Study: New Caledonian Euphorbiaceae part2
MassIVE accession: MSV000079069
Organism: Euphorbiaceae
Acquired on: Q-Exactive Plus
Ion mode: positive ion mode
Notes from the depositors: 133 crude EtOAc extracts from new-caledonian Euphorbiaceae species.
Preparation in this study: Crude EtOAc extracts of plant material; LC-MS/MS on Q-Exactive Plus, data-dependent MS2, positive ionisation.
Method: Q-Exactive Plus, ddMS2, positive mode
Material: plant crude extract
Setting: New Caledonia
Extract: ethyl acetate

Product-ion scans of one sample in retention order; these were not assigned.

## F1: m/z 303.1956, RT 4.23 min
major: 203.1066. moderate: 187.0753; 215.1067; 243.1378; 123.1170; 285.1846. minor: 95.0859; 204.1101; 109.1014; 121.1013; 229.1224; 135.1169; 107.0858; 81.0704.

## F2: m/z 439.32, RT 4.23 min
major: 95.0860; 119.0858; 109.1016; 121.1015; 133.1014; 107.0859; 135.1169; 147.1171; 173.1327; 159.1170; 187.1484; 161.1328; 81.0704; 145.1013.

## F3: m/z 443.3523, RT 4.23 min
major: 95.0860; 135.1169; 137.1326; 109.1016; 121.1014; 123.1170; 107.0859; 81.0704; 191.1796. moderate: 149.1326; 133.1013; 221.1536; 443.3520; 119.0859.

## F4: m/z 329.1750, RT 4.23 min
major: 329.1747; 283.1692. moderate: 265.1587; 227.1066; 301.1798. minor: 189.0549; 284.1727; 241.1226; 105.0703; 255.1745; 213.1276; 209.0964; 250.1352; 133.0649.

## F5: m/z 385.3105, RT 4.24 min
major: 163.1117; 135.1169; 191.1795; 95.0860; 145.1012. moderate: 109.1015; 121.1014; 123.1170; 107.0859; 177.1274; 119.0858; 81.0704; 133.1013; 149.1325.

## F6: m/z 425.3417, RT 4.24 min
major: 95.0860; 137.1326; 81.0704; 109.1015. moderate: 147.1169; 121.1014; 135.1170; 107.0859; 123.1171; 119.0858; 161.1326; 133.1013; 145.1012; 159.1169.

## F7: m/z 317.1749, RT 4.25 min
major: 243.1743; 271.1691; 225.1637; 275.1641; 215.1792; 189.0910. moderate: 253.1586; 187.1118; 317.1750; 227.1793; 215.1071; 215.1436; 203.1068; 135.0806.

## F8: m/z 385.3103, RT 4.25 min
major: 163.1117; 135.1169; 95.0859; 191.1794; 145.1012; 121.1014; 109.1015; 107.0858. moderate: 123.1170; 81.0704; 119.0858; 177.1274; 133.1012; 149.1325.

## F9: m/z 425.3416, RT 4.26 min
major: 95.0860; 137.1326; 81.0705; 109.1016. moderate: 107.0860; 121.1015; 147.1170; 135.1169; 123.1171; 133.1014; 161.1327; 145.1013; 119.0858; 159.1171.

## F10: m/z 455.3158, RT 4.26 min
major: 147.1171; 121.1015; 109.1017; 201.1641; 107.0859; 133.1013; 173.1324; 159.1170; 95.0861; 119.0857; 135.1170; 161.1325; 157.0112; 187.1484.

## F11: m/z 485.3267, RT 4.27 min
major: 187.1483; 233.1538; 95.0861; 119.0859; 205.1590; 189.1638; 173.1326; 109.1016. moderate: 215.1432; 159.1170; 147.1171; 121.1014; 175.1483; 107.0858.

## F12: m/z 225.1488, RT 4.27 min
major: 57.0707; 169.0862. moderate: 113.0237; 153.0912; 97.0653; 151.0755; 123.0808. minor: 85.0654; 95.0861; 107.0860; 69.0342; 57.0343; 170.0895; 105.0703.

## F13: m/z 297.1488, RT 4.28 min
major: 297.1487. moderate: 282.1251; 279.1379; 264.1147. minor: 239.1073; 227.1065; 81.0705; 283.1282; 241.1222; 280.1405; 95.0861; 93.0703; 69.0705; 255.1383.

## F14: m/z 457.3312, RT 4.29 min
major: 95.0861; 109.1015; 135.1169; 121.1015; 107.0859; 119.0859; 133.1014; 147.1169; 81.0705; 161.1326; 159.1168; 173.1325; 123.1168; 175.1479.

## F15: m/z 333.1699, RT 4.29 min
major: 241.1588; 213.1639; 287.1643; 259.1691; 223.1482. moderate: 315.1591; 137.0962; 109.1015; 269.1535; 157.1012; 135.0806; 121.0649; 95.0860; 199.1119.

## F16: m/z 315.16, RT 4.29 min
major: 137.0963; 315.1596. moderate: 241.1588; 109.1016; 223.1483; 269.1539; 259.1695; 213.1639; 225.1638; 95.0861; 287.1646; 157.1013; 251.1433; 227.1431.

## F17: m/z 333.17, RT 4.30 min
major: 241.1588; 213.1639; 259.1694; 223.1483; 137.0963. moderate: 287.1642; 109.1016; 315.1592; 269.1537; 242.1622; 157.1013; 135.0807; 121.0651; 95.0860.

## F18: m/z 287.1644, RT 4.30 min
major: 241.1588; 223.1482; 213.1638. moderate: 287.1644; 157.1012; 199.1483; 171.1168; 185.0963; 259.1696; 269.1538; 227.1430; 121.0651; 199.1119; 135.0806.

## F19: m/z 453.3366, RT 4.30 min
major: 95.0860; 133.1014; 107.0859; 121.1015; 119.0857; 109.1016; 147.1169; 159.1168; 161.1327; 173.1325; 187.1479; 135.1169; 185.1326; 145.1013.

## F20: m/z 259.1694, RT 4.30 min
major: 213.1639. moderate: 259.1694; 157.1013; 241.1587; 171.1168; 159.1169; 109.1015; 203.1067; 214.1675; 145.1012; 107.0859; 199.1483. minor: 95.0860; 119.0859.

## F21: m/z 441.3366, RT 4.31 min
major: 95.0859; 121.1014; 109.1015; 107.0859; 187.1481; 133.1012; 173.1326; 135.1168; 199.1480; 81.0704; 147.1170; 159.1169; 119.0856; 161.1324.

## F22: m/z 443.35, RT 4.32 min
major: 95.0860; 135.1169; 109.1016; 221.1537; 121.1014; 137.1326; 443.3521; 191.1794; 81.0704; 107.0859; 147.1169; 133.1012; 163.1118; 161.1325.

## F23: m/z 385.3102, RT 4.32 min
major: 163.1117; 135.1169; 191.1794; 95.0860; 121.1014; 145.1012. moderate: 109.1015; 123.1170; 107.0859; 177.1274; 119.0857; 81.0704; 149.1325; 133.1013.

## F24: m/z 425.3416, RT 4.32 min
major: 95.0860; 81.0704; 137.1326; 107.0859; 147.1169; 109.1015; 121.1014; 135.1169. moderate: 161.1325; 133.1013; 119.0858; 149.1325; 123.1169; 159.1169.

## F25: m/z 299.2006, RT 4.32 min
major: 201.1273; 175.1118; 189.1275. moderate: 299.1999; 239.1427; 81.0704; 187.0752; 211.1121; 97.0652; 159.0806; 213.1273; 281.1901; 113.9640; 95.0859.

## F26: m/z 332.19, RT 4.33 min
major: 203.1067; 187.0753. moderate: 243.1379; 161.0597; 204.1102; 289.1435; 215.1066; 244.1414; 241.1583; 290.1465. minor: 213.1637; 188.0788; 259.1688; 287.1642.

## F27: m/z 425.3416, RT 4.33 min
major: 95.0860; 137.1326; 81.0704; 107.0859; 109.1015; 147.1168; 121.1014; 135.1169. moderate: 133.1013; 161.1326; 123.1171; 119.0858; 145.1012; 159.1168.

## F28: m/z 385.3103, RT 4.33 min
major: 163.1118; 135.1170; 95.0860; 191.1795; 121.1014; 123.1171; 145.1013; 119.0858; 107.0859. moderate: 109.1015; 81.0705; 149.1325; 105.0703; 177.1275.

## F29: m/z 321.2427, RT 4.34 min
major: 303.2317; 255.2107; 149.0961; 123.1171; 139.1116; 273.2205; 285.2211. moderate: 195.1382; 121.1014; 147.1170; 95.0861; 135.1171; 109.1014; 145.1014.

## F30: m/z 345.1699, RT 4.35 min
major: 179.0703; 205.0861. moderate: 345.1696; 81.0704; 299.1642; 161.0597; 123.1171; 191.0703; 219.1016; 95.0860; 243.1013. minor: 167.1067; 206.0894; 287.1641.
